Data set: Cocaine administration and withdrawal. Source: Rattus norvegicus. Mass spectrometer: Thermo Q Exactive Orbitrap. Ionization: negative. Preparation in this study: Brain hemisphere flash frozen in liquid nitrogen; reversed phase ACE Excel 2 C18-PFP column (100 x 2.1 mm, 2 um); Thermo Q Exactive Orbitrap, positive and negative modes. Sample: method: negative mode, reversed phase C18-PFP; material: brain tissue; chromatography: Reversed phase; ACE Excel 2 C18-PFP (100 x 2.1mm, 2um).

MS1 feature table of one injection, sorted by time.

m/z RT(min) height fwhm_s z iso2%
723.8 5.58 1.0e4 2 - -
734.6 5.58 1.0e4 3 - -
438.3 5.58 9.9e3 3 - -
431.2 5.58 9.7e3 7 - -
801.6 5.58 8.6e3 2 - -
487.2 5.58 8.5e3 3 - -
361.4 5.58 7.1e3 3 - -
633.8 5.59 3.5e4 3 - -
600.4 5.59 3.3e4 5 - -
790.7 5.59 2.9e4 3 1 -
659.9 5.59 2.5e4 9 - -
972.6 5.59 2.3e4 3 - -
89.0 5.59 1.9e4 6 - -
795.5 5.59 1.8e4 2 - -
765.5 5.59 1.5e4 5 1 -
337.3 5.59 1.4e4 2 - -
926.5 5.59 1.4e4 5 - -
792.7 5.59 1.2e4 2 - -
467.3 5.59 1.1e4 2 - -
402.4 5.59 1.1e4 3 - -
550.3 5.59 1.0e4 4 - -
406.9 5.59 9.9e3 3 - -
165.1 5.59 9.9e3 7 - -
496.5 5.59 9.5e3 3 - -
749.2 5.59 8.9e3 2 - -
625.0 5.59 7.4e3 4 - -
574.3 5.59 6.8e3 9 - -
622.7 5.59 5.8e3 2 - -
231.0 5.60 2.3e4 3 - -
797.6 5.60 1.9e4 4 - -
709.4 5.60 1.6e4 3 1 -
368.4 5.60 1.3e4 2 - -
977.0 5.60 1.2e4 1 - -
389.1 5.60 1.2e4 3 - -
631.6 5.60 1.2e4 5 - -
866.2 5.60 1.1e4 3 - -
982.7 5.60 9.0e3 3 - -
991.2 5.60 8.0e3 4 - -
183.1 5.60 7.6e3 4 - -
457.2 5.60 7.0e3 3 - -
869.4 5.60 7.0e3 4 - -
622.1 5.60 6.7e3 4 - -
452.5 5.60 3.5e4 2 - -
884.5 5.60 3.4e4 8 - -
359.4 5.60 3.3e4 8 1 -
672.5 5.60 3.2e4 2 - -
395.8 5.60 2.5e4 2 - -
464.5 5.60 2.3e4 3 1 -
326.4 5.60 2.2e4 3 - -
967.3 5.60 2.2e4 7 - -
974.9 5.60 2.1e4 3 - -
920.9 5.60 1.9e4 3 - -
418.6 5.60 1.7e4 2 - -
683.8 5.60 1.7e4 3 1 -
404.5 5.60 1.6e4 3 - -
606.8 5.60 1.5e4 2 - -
928.0 5.60 1.5e4 6 - -
407.4 5.60 1.5e4 2 - -
535.6 5.60 1.4e4 5 - -
448.6 5.60 1.4e4 5 1 -
823.7 5.60 1.3e4 3 - -
775.5 5.60 1.3e4 3 - -
906.8 5.60 1.3e4 4 - -
776.5 5.60 1.3e4 5 - -
774.6 5.60 1.2e4 7 - -
703.5 5.60 1.2e4 3 - -
250.9 5.60 1.1e4 3 - -
420.9 5.60 1.1e4 4 - -
691.6 5.60 1.1e4 11 - -
179.1 5.60 1.1e4 4 - -
241.2 5.60 1.1e4 9 - -
992.4 5.60 1.1e4 5 - -
611.4 5.60 1.0e4 3 - -
935.3 5.60 8.9e3 11 - -
910.4 5.60 6.5e3 2 - -
895.2 5.61 3.4e4 2 - -
717.6 5.61 3.3e4 4 - -
403.3 5.61 3.2e4 4 - -
810.7 5.61 3.1e4 6 - -
447.5 5.61 2.8e4 4 - -
915.5 5.61 2.7e4 5 - -
382.2 5.61 2.6e4 2 - -
903.4 5.61 2.5e4 8 - -
806.3 5.61 2.4e4 3 - -
789.6 5.61 2.4e4 5 - -
617.9 5.61 1.9e4 3 - -
249.2 5.61 1.9e4 5 - -
960.2 5.61 1.7e4 9 1 -
994.0 5.61 1.6e4 5 - -
343.2 5.61 1.6e4 3 - -
938.7 5.61 1.5e4 2 - -
736.6 5.61 1.4e4 8 - -
971.4 5.61 1.4e4 7 - -
764.6 5.61 1.4e4 5 - -
870.7 5.61 1.3e4 2 - -
385.4 5.61 1.3e4 4 - -
604.9 5.61 1.3e4 2 - -
441.3 5.61 1.2e4 5 - -
375.3 5.61 1.2e4 2 - -
966.6 5.61 1.2e4 4 - -
203.0 5.61 1.1e4 2 - -
948.6 5.61 9.8e3 8 - -
526.4 5.61 6.5e3 4 - -
105.0 5.61 6.1e3 5 - -
508.7 5.61 6.1e3 6 - -
592.0 5.62 3.6e4 3 1 -
688.5 5.62 2.2e4 13 - -
917.3 5.62 2.2e4 3 - -
578.2 5.62 2.2e4 5 - -
848.3 5.62 1.7e4 3 - -
923.9 5.62 1.6e4 2 - -
929.5 5.62 1.6e4 8 - -
658.9 5.62 1.5e4 10 - -
474.4 5.62 1.4e4 4 - -
513.1 5.62 1.3e4 3 - -
899.7 5.62 1.1e4 3 - -
787.7 5.62 1.1e4 3 - -
386.3 5.62 1.1e4 2 - -
692.6 5.62 1.1e4 12 - -
167.0 5.62 1.1e4 3 - -
87.0 5.62 9.4e3 16 - -
137.2 5.62 8.7e3 7 - -
482.5 5.62 8.7e3 5 - -
845.0 5.62 6.6e3 5 - -
780.1 5.62 6.2e3 4 - -
887.7 5.62 3.2e4 5 - -
945.3 5.62 2.8e4 7 - -
714.6 5.62 2.3e4 4 - -
324.4 5.62 1.7e4 3 - -
933.2 5.62 9.9e3 7 - -
745.6 5.62 9.8e3 9 - -
705.4 5.62 9.1e3 5 - -
726.8 5.62 6.2e3 3 - -
865.2 5.62 6.2e3 3 - -
784.5 5.63 3.2e4 6 - -
773.6 5.63 2.1e4 3 - -
849.6 5.63 1.7e4 3 - -
920.0 5.63 1.4e4 5 - -
965.0 5.63 1.1e4 3 - -
858.8 5.63 1.0e4 5 - -
348.4 5.63 9.8e3 8 - -
428.9 5.63 9.1e3 2 - -
819.7 5.63 8.9e3 3 - -
982.2 5.63 8.6e3 5 - -
271.1 5.63 7.6e3 3 - -
708.8 5.63 6.5e3 2 - -
550.9 5.63 6.4e3 7 - -
737.5 5.63 6.2e3 3 - -
886.7 5.64 2.0e4 3 - -
845.6 5.64 1.5e4 2 - -
416.1 5.64 1.1e4 7 - -
691.0 5.64 1.0e4 3 - -
910.9 5.64 8.0e3 3 - -
705.9 5.64 7.9e3 5 - -
772.1 5.64 6.9e3 7 - -
219.2 5.64 2.3e4 4 - -
923.0 5.64 2.1e4 2 - -
257.3 5.64 1.9e4 3 - -
988.7 5.64 1.6e4 3 - -
289.2 5.64 1.3e4 2 - -
854.1 5.64 1.1e4 4 - -
275.3 5.65 2.6e4 2 - -
392.4 5.65 2.4e4 7 - -
969.1 5.65 1.8e4 5 1 -
978.2 5.65 1.4e4 2 - -
906.3 5.65 1.3e4 6 - -
734.5 5.65 7.3e3 7 - -
955.9 5.65 7.1e3 4 - -
305.3 5.65 6.9e3 13 - -
793.5 5.65 6.7e3 4 - -
769.6 5.65 5.9e3 3 - -
295.3 5.66 2.6e4 2 - -
897.4 5.66 2.2e4 4 - -
553.5 5.66 1.8e4 6 - -
994.7 5.66 1.2e4 3 - -
824.5 5.66 1.1e4 3 1 -
838.6 5.66 1.1e4 5 - -
926.6 5.66 8.8e3 4 - -
827.6 5.66 8.2e3 3 - -
529.2 5.66 6.5e3 5 - -
500.0 5.66 5.7e3 6 - -
946.1 5.66 1.9e4 6 - -
617.7 5.66 1.5e4 4 - -
846.5 5.66 1.4e4 6 - -
538.2 5.66 1.3e4 4 1 -
966.3 5.66 1.1e4 8 - -
819.1 5.66 1.1e4 6 - -
986.0 5.66 9.6e3 2 - -
654.8 5.66 8.2e3 3 - -
730.9 5.66 7.0e3 3 - -
990.9 5.66 6.4e3 5 - -
312.4 5.66 6.2e3 4 - -
520.5 5.66 5.7e3 6 - -
555.1 5.67 2.3e4 3 1 -
944.0 5.67 2.0e4 6 - -
785.5 5.67 1.6e4 6 - -
910.2 5.67 1.2e4 2 - -
576.1 5.67 1.1e4 7 1 -
907.4 5.67 1.0e4 5 - -
379.5 5.67 1.0e4 4 - -
840.9 5.67 1.0e4 6 - -
443.3 5.67 9.1e3 6 1 -
854.5 5.67 8.0e3 7 - -
782.1 5.67 7.5e3 3 - -
812.6 5.67 6.5e3 3 - -
493.5 5.67 6.5e3 6 - -
558.3 5.67 6.3e3 4 - -
512.5 5.67 6.0e3 4 - -
916.3 5.68 2.2e4 3 - -
887.3 5.68 2.2e4 6 - -
850.1 5.68 1.9e4 3 - -
963.3 5.68 1.6e4 6 - -
850.7 5.68 1.5e4 5 - -
840.3 5.68 1.5e4 5 - -
686.9 5.68 1.5e4 7 - -
369.4 5.68 1.2e4 5 - -
807.9 5.68 1.1e4 4 - -
701.7 5.68 9.8e3 6 - -
809.9 5.68 8.7e3 4 - -
751.4 5.68 8.2e3 4 1 -
594.4 5.68 7.8e3 4 - -
609.5 5.68 6.6e3 3 - -
525.5 5.68 5.7e3 7 - -
415.1 5.69 3.3e4 10 - -
580.1 5.69 2.8e4 3 - -
336.4 5.69 2.8e4 4 - -
807.4 5.69 1.0e4 6 - -
799.8 5.69 8.1e3 3 - -
805.3 5.69 8.0e3 5 - -
746.7 5.69 7.7e3 7 - -
781.5 5.69 7.3e3 14 - -
552.7 5.69 6.2e3 5 - -
722.4 5.69 6.0e3 4 - -
797.0 5.70 2.9e4 5 1 -
856.7 5.70 1.0e4 5 - -
934.3 5.70 9.9e3 5 - -
250.4 5.70 9.8e3 4 - -
974.4 5.70 9.6e3 4 - -
828.7 5.70 8.8e3 4 - -
977.5 5.70 8.3e3 2 - -
400.4 5.70 8.1e3 2 - -
523.5 5.70 8.0e3 6 - -
356.4 5.70 7.7e3 9 - -
607.3 5.70 7.4e3 6 - -
482.6 5.70 7.0e3 2 - -
994.3 5.70 6.8e3 7 - -
370.5 5.70 6.6e3 3 - -
329.4 5.70 2.0e4 5 - -
923.0 5.70 1.6e4 2 1 -
984.4 5.70 1.5e4 9 1 -
926.2 5.70 1.4e4 6 - -
335.4 5.70 8.8e3 4 - -
933.6 5.70 8.4e3 7 - -
976.2 5.70 8.4e3 6 - -
729.6 5.70 7.7e3 5 - -
895.4 5.70 6.8e3 5 - -
983.1 5.70 6.4e3 7 - -
804.3 5.70 6.2e3 7 - -
392.9 5.71 2.7e4 10 - -
942.8 5.71 8.9e3 6 - -
899.6 5.71 8.7e3 5 - -
411.3 5.71 8.3e3 5 - -
707.4 5.71 7.0e3 4 - -
315.2 5.71 6.8e3 5 - -
183.3 5.71 6.6e3 5 - -
377.1 5.71 6.3e3 6 - -
498.7 5.71 6.1e3 4 - -
956.5 5.72 2.0e4 3 - -
667.1 5.72 1.4e4 7 - -
689.5 5.72 1.2e4 4 - -
748.5 5.72 1.2e4 2 - -
700.7 5.72 9.0e3 14 - -
732.9 5.72 8.8e3 4 - -
545.4 5.72 8.7e3 3 - -
544.5 5.72 8.3e3 6 - -
709.0 5.72 7.4e3 4 - -
390.9 5.72 6.5e3 5 - -
536.5 5.72 1.3e4 6 - -
546.1 5.72 9.5e3 3 - -
251.4 5.72 8.9e3 3 - -
537.5 5.72 8.4e3 6 - -
730.7 5.72 7.9e3 11 - -
693.2 5.72 6.9e3 4 - -
788.6 5.72 6.4e3 9 - -
695.5 5.73 3.1e4 2 1 18
979.4 5.73 2.4e4 2 1 -
543.9 5.73 2.2e4 3 - -
619.5 5.73 1.2e4 7 - -
627.5 5.73 1.0e4 7 - -
694.6 5.73 9.1e3 5 - -
705.5 5.73 7.5e3 4 - -
642.0 5.73 6.4e3 2 - -
910.6 5.73 5.8e3 2 - -
989.7 5.73 5.7e3 3 - -
964.2 5.74 2.2e4 3 1 -
851.6 5.74 1.5e4 6 1 -
920.4 5.74 1.4e4 8 - -
655.3 5.74 1.3e4 3 - -
575.9 5.74 1.1e4 2 - -
671.8 5.74 1.1e4 3 - -
538.5 5.74 1.0e4 5 - -
461.4 5.74 8.0e3 6 - -
712.5 5.74 6.3e3 6 - -
265.0 5.74 6.2e3 8 - -
923.2 5.75 1.5e4 4 - -
819.9 5.75 1.3e4 2 1 -
818.2 5.75 1.3e4 4 - -
228.9 5.75 1.2e4 2 - -
955.9 5.75 1.2e4 3 - -
986.3 5.75 9.6e3 4 - -
868.0 5.75 7.9e3 6 - -
997.3 5.75 7.2e3 4 - -
668.5 5.75 7.0e3 3 - -
616.4 5.75 6.8e3 3 - -
710.5 5.75 6.5e3 12 - -
823.6 5.75 6.4e3 10 - -
422.5 5.75 6.1e3 6 - -
397.0 5.75 6.0e3 3 - -
882.5 5.75 2.9e4 10 - -
986.9 5.75 1.7e4 2 - -
496.5 5.75 1.6e4 2 - -
673.6 5.75 1.5e4 4 - -
519.6 5.75 1.0e4 5 - -
631.9 5.75 9.9e3 4 - -
922.3 5.75 8.8e3 3 - -
707.9 5.75 7.9e3 11 - -
791.7 5.75 7.5e3 3 - -
550.5 5.75 5.7e3 5 - -
459.4 5.76 3.2e4 4 1 -
663.8 5.76 2.4e4 2 1 -
685.8 5.76 1.7e4 5 - -
850.4 5.76 1.4e4 7 - -
421.5 5.76 1.1e4 6 - -
953.2 5.76 1.1e4 7 - -
603.2 5.76 8.7e3 4 - -
853.6 5.76 7.9e3 7 - -
564.6 5.77 3.4e4 5 - -
315.3 5.77 3.3e4 2 1 -
375.0 5.77 3.2e4 3 1 -
941.5 5.77 2.0e4 2 - -
980.1 5.77 1.5e4 7 - -
774.7 5.77 1.4e4 3 - -
849.4 5.77 1.3e4 8 - -
821.5 5.77 1.2e4 8 - -
978.4 5.77 1.0e4 9 - -
474.5 5.77 9.2e3 7 - -
937.3 5.77 8.5e3 3 - -
499.3 5.77 7.7e3 6 - -
434.4 5.77 7.7e3 4 - -
934.6 5.77 7.6e3 5 1 -
628.7 5.77 7.5e3 5 - -
492.4 5.77 7.5e3 2 - -
502.5 5.77 7.4e3 4 - -
828.2 5.77 7.2e3 2 - -
708.3 5.77 7.2e3 5 - -
280.5 5.77 6.8e3 8 - -
491.4 5.77 5.8e3 4 - -
418.8 5.78 3.2e4 2 - -
881.4 5.78 2.5e4 6 - -
407.2 5.78 2.4e4 3 1 -
685.6 5.78 2.0e4 5 - -
643.6 5.78 2.0e4 4 - -
944.3 5.78 1.6e4 5 - -
374.7 5.78 1.6e4 3 - -
601.7 5.78 1.4e4 4 - -
406.5 5.78 1.3e4 3 - -
323.4 5.78 1.1e4 4 - -
697.8 5.78 1.1e4 3 - -
750.7 5.78 1.1e4 5 - -
970.6 5.78 9.5e3 4 - -
960.7 5.78 9.1e3 11 - -
493.4 5.78 8.0e3 9 - -
995.0 5.78 7.9e3 3 - -
239.2 5.78 7.8e3 4 - -
837.5 5.78 2.4e4 15 - -
964.9 5.78 1.8e4 3 - -
129.0 5.78 1.4e4 14 - -
417.4 5.78 1.2e4 8 - -
145.0 5.78 1.1e4 4 - -
825.7 5.78 9.4e3 6 - -
985.9 5.78 9.0e3 3 - -
769.4 5.78 8.6e3 3 - -
950.9 5.78 7.2e3 2 - -
677.6 5.78 6.9e3 7 - -
839.5 5.78 6.0e3 5 - -
517.5 5.79 3.3e4 46 - -
988.0 5.79 1.5e4 7 - -
858.9 5.79 1.3e4 4 - -
857.6 5.79 1.3e4 5 - -
925.2 5.79 1.3e4 6 - -
501.4 5.79 1.2e4 4 - -
734.8 5.79 9.7e3 2 - -
927.5 5.79 9.1e3 3 - -
801.7 5.79 8.9e3 5 - -
231.1 5.79 8.1e3 3 - -
617.9 5.79 7.2e3 3 - -
655.7 5.79 6.7e3 5 - -
968.6 5.79 6.6e3 5 - -
947.8 5.79 6.5e3 6 - -
753.4 5.79 5.8e3 3 - -
